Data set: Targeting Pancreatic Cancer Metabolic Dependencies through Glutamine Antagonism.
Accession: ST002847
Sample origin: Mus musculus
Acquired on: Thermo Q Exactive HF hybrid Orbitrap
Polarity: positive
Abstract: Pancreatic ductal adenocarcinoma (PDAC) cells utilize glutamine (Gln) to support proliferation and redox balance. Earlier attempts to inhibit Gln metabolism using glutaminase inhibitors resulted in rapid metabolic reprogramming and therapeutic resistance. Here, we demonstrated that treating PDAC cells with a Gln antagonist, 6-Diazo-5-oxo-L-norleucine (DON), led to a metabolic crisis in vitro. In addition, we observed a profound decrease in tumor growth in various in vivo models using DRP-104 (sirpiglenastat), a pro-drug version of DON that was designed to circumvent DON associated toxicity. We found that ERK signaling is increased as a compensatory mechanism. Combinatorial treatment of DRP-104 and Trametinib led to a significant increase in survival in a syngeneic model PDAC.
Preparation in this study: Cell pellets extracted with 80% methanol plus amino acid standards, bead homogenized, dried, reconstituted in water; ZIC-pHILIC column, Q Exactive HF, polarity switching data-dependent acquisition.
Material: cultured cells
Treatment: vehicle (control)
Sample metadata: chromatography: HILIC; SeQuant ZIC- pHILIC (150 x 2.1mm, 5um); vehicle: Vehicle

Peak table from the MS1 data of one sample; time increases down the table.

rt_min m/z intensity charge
14.83 121.9148 2.2e5 -
14.83 121.8930 1.9e5 -
14.83 78.0142 1.7e5 -
14.83 78.0374 1.6e5 -
14.83 103.8561 1.6e5 -
14.83 103.8769 1.5e5 -
14.83 78.0483 8.5e4 -
14.83 235.0798 7.7e4 -
14.83 121.8706 6.4e4 -
14.83 484.1152 6.0e4 -
14.83 823.4281 5.9e4 2
14.83 487.8464 4.4e4 -
14.83 824.2441 3.6e4 -
14.85 88.0762 2.1e5 -
14.85 121.8937 1.7e5 -
14.85 104.3586 1.0e5 -
14.85 618.1967 7.8e4 -
14.85 78.0486 7.5e4 -
14.85 78.0029 7.1e4 -
14.85 706.0814 5.8e4 -
14.85 78.0159 5.6e4 -
14.85 78.0170 3.9e4 -
14.85 78.0428 3.9e4 -
14.85 78.0417 3.7e4 -
14.85 487.4906 3.5e4 -
14.87 78.0146 1.6e5 -
14.87 617.9462 1.4e5 -
14.87 103.7843 9.9e4 -
14.87 104.4318 8.8e4 -
14.87 830.8592 8.4e4 -
14.87 705.9375 7.8e4 -
14.87 657.1213 6.7e4 -
14.87 906.7592 6.0e4 -
14.87 906.4847 5.3e4 -
14.87 121.9226 5.2e4 -
14.87 152.0566 4.9e4 -
14.87 78.0289 4.7e4 -
14.87 231.0430 3.9e4 -
14.87 651.1131 3.7e4 -
14.89 121.9161 2.2e5 -
14.89 121.8946 1.2e5 -
14.89 78.0150 1.2e5 -
14.89 103.8572 1.0e5 -
14.89 815.6957 9.3e4 -
14.89 423.1813 6.1e4 -
14.89 121.9209 6.1e4 -
14.89 787.6664 5.5e4 -
14.89 121.9197 5.4e4 -
14.89 78.0405 5.3e4 -
14.89 78.0316 5.2e4 -
14.89 78.0294 4.8e4 -
14.89 78.0465 3.8e4 -
14.89 823.7618 3.8e4 -
14.89 78.0185 3.7e4 -
14.89 77.9916 3.7e4 -
14.89 621.3197 3.6e4 -
14.91 121.9365 1.3e5 -
14.91 78.0374 1.2e5 -
14.91 130.0498 4.8e4 -
14.91 121.8872 4.5e4 -
14.91 710.0755 3.8e4 -
14.94 104.0688 2.4e5 -
14.94 250.0504 1.9e5 -
14.94 121.9127 1.7e5 -
14.94 259.0918 1.2e5 -
14.94 121.9342 1.1e5 -
14.94 104.3387 1.1e5 -
14.94 212.1518 1.1e5 -
14.94 706.2223 9.5e4 -
14.94 617.6968 6.8e4 -
14.94 444.0300 5.3e4 -
14.94 618.3212 5.0e4 -
14.94 121.8904 4.6e4 -
14.94 371.3145 4.3e4 -
14.94 308.5813 4.0e4 -
14.94 748.6168 3.6e4 -
14.96 78.0134 1.3e5 -
14.96 103.7838 7.3e4 -
14.96 104.4325 6.5e4 -
14.96 147.9836 5.7e4 -
14.96 105.9543 4.9e4 -
14.98 78.0369 1.1e5 -
14.98 121.9264 5.4e4 -
14.98 556.1366 4.9e4 -
15.00 121.9152 1.7e5 -
15.00 121.8932 1.2e5 -
15.00 78.0257 1.2e5 -
15.00 831.1969 6.9e4 -
15.00 121.9179 6.7e4 -
15.00 948.7102 3.9e4 -
15.00 618.4483 3.7e4 -
15.02 78.0148 9.0e4 -
15.02 706.3659 7.3e4 -
15.02 278.5712 4.8e4 -
15.04 104.0694 1.3e5 -
15.04 831.1139 8.5e4 -
15.04 78.0263 5.8e4 -
15.04 78.0485 4.5e4 -
15.06 206.1516 8.0e4 2
15.06 164.9300 6.7e4 -
15.06 139.1229 5.4e4 -
15.06 118.0864 4.0e4 -
15.06 262.9062 3.8e4 -
15.08 212.1503 1.2e5 -
15.08 121.9126 8.7e4 -
15.11 245.0763 1.9e5 -
15.11 104.1463 1.0e5 -
15.11 271.0528 8.0e4 -
15.11 190.9715 5.5e4 -
15.11 831.0295 5.3e4 -
15.11 212.9531 4.2e4 -
15.11 574.1599 4.1e4 -
15.13 121.9138 9.2e4 -
15.15 188.6172 1.9e5 -
15.15 617.8199 7.6e4 -
15.15 131.1179 3.9e4 -
15.17 205.1545 2.3e5 1
15.17 830.9449 6.2e4 -
15.17 168.9898 5.5e4 -
15.19 142.9481 1.7e5 -
15.19 220.9251 6.5e4 -
15.19 100.0760 4.1e4 -
15.21 104.1274 1.2e5 -
15.21 122.0713 7.7e4 -
15.21 121.9354 5.6e4 -
15.21 906.3963 4.6e4 -
15.21 376.2262 4.6e4 -
15.21 103.9565 3.6e4 -
15.23 265.1111 1.5e5 1
15.23 121.9144 7.1e4 -
15.23 996.9298 3.6e4 -
15.25 78.0140 5.0e4 -
15.30 106.0865 3.8e4 -
15.32 121.9155 5.3e4 -
15.32 906.6684 5.2e4 -
15.32 296.9974 4.5e4 -
15.32 121.8944 4.5e4 -
15.35 212.0390 1.2e5 -
15.35 121.8934 3.9e4 -
15.37 204.0869 6.0e4 -
15.37 618.0737 5.6e4 -
15.37 75.1005 5.2e4 -
15.39 137.9831 7.8e4 -
15.39 121.9394 3.5e4 -
15.41 290.0717 4.8e4 -
15.41 382.8359 4.4e4 -
15.41 252.9764 4.3e4 -
15.41 254.9383 4.0e4 -
15.41 115.1232 3.4e4 -
15.43 212.0410 7.4e4 -
15.43 256.9273 4.3e4 -
15.43 114.0664 4.1e4 -
15.43 212.2071 3.7e4 -
15.45 133.0278 4.4e4 -
15.45 767.1032 3.5e4 -
15.48 211.9831 3.6e4 -
15.48 220.9163 3.5e4 -
15.50 168.0689 1.0e5 -
15.52 262.8873 1.7e5 -
15.52 212.1523 7.0e4 -
15.54 78.0363 4.2e4 -
15.54 78.0248 3.6e4 -
15.56 444.0300 1.0e5 -
15.56 239.1387 5.6e4 -
15.56 354.0252 4.1e4 -
15.56 318.8917 3.5e4 -
15.58 164.9205 1.2e5 -
15.58 198.9435 1.2e5 -
15.58 121.8916 4.5e4 -
15.60 121.9142 5.8e4 -
15.60 78.0137 3.6e4 -
15.69 831.2779 4.3e4 -
15.69 132.1019 3.6e4 -
15.76 152.0567 6.4e4 -
15.85 933.7826 4.3e4 -
15.87 988.9412 4.0e4 -
15.87 933.6058 3.9e4 2
15.90 988.5875 7.1e4 -
15.94 988.4072 3.6e4 -
15.96 933.8303 5.9e4 -
15.96 933.8882 4.2e4 -
15.98 212.1522 7.2e4 -
15.98 988.6452 6.5e4 -
15.98 988.7047 6.3e4 -
15.98 933.6645 5.2e4 -
15.98 406.1441 4.0e4 -
16.01 212.0403 8.1e4 -
16.01 988.4682 4.4e4 -
16.03 830.8596 4.2e4 -
16.05 933.7763 4.4e4 -
16.05 139.1229 3.8e4 -
16.09 830.9455 4.4e4 -
16.09 988.5282 4.3e4 -
16.09 121.8913 3.6e4 -
16.09 121.9125 3.5e4 -
16.09 662.0247 3.5e4 -
16.11 933.7217 4.4e4 -
16.13 121.9153 3.7e4 -
16.16 212.1500 8.6e4 -
16.16 988.8205 5.0e4 -
